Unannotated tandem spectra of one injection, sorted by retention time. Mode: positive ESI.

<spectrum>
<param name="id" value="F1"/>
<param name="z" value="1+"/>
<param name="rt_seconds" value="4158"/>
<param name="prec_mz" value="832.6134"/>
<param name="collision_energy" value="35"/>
<m_z>300.285 365.187 460.767 497.173 537.143 556.167 567.498 588.675 601.285 683.211 794.360 795.856 814.391 815.309</m_z>
<ab>100 11 12 8 9 7 10 11 14 8 12 8 49 27</ab>
</spectrum>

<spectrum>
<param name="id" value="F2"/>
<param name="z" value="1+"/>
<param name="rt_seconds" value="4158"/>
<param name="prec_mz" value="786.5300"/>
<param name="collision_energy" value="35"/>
<m_z>570.966 601.549 714.350 750.362 767.916 768.725</m_z>
<ab>3 100 4 6 5 3</ab>
</spectrum>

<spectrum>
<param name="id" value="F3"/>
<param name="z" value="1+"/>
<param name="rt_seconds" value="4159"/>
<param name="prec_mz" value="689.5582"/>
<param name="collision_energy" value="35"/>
<m_z>283.309 402.494 513.418 549.017 653.743 658.133 660.071 671.338 679.611</m_z>
<ab>4 7 3 10 11 11 5 100 11</ab>
</spectrum>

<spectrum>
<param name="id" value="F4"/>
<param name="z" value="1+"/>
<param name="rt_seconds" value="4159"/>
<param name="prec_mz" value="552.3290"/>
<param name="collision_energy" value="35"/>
<m_z>184.127 394.302 434.390 498.474 516.439 518.368 534.362</m_z>
<ab>9 13 5 5 43 69 100</ab>
</spectrum>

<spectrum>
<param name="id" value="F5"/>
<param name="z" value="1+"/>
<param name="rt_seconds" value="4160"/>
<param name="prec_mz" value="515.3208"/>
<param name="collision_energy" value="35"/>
<m_z>243.284 352.994 353.682 396.112 397.378 399.318 423.473 475.048 497.529</m_z>
<ab>35 87 24 46 17 15 6 20 100</ab>
</spectrum>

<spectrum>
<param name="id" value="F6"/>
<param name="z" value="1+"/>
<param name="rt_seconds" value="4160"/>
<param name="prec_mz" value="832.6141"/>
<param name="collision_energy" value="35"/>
<m_z>282.334 300.139 557.053 665.485 673.547 717.668 732.400 796.481 814.775</m_z>
<ab>100 68 44 56 14 15 26 13 15</ab>
</spectrum>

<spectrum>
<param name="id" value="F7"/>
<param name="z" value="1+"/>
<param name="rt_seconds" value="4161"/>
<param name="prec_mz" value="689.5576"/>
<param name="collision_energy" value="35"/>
<m_z>300.292 341.314 368.001 387.337 501.421 512.727 556.095 560.531 581.971 635.813 644.555 662.525 671.451 672.288</m_z>
<ab>19 8 5 7 4 25 8 11 5 23 5 11 100 16</ab>
</spectrum>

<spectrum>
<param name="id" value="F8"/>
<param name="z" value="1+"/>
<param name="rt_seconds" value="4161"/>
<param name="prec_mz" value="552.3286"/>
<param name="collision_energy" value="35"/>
<m_z>184.077 394.150 434.268 498.508 516.340 518.420 534.370</m_z>
<ab>4 6 5 4 27 73 100</ab>
</spectrum>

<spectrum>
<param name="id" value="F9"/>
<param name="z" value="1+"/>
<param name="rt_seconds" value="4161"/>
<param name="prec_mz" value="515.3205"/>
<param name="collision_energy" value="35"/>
<m_z>230.230 322.387 353.114 371.329 423.033 447.372 455.707 471.348 474.098 479.195 480.270 496.796 497.434 506.423</m_z>
<ab>19 12 27 37 12 16 13 24 22 19 14 56 100 32</ab>
</spectrum>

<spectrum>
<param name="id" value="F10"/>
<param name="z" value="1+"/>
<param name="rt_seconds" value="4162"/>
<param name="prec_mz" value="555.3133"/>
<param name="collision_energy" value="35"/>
<m_z>185.098 236.936 259.131 375.426 391.413 393.432 394.458 455.282 465.499 519.967 535.359 537.423 538.577 545.141</m_z>
<ab>6 5 9 7 5 97 12 48 6 5 3 100 27 7</ab>
</spectrum>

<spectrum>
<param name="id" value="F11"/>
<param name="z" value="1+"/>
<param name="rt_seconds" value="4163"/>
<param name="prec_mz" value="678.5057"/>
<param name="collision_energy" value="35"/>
<m_z>288.916 300.243 350.920 440.389 450.353 461.367 468.211 493.233 497.152 533.101 573.715 606.507 642.016 660.061</m_z>
<ab>15 72 45 40 39 14 23 21 22 41 37 59 15 100</ab>
</spectrum>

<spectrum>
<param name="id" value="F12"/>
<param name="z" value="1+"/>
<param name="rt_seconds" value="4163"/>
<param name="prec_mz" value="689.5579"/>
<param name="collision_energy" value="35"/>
<m_z>282.000 377.231 462.748 612.045 632.612 653.644 660.038 662.342 671.564</m_z>
<ab>4 4 4 8 7 17 5 6 100</ab>
</spectrum>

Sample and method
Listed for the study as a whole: food metagenome, blank sample
MS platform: LTQ-FT (Thermo Fisher Scientific)
Run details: food: Bread; organism: food metagenome
Study: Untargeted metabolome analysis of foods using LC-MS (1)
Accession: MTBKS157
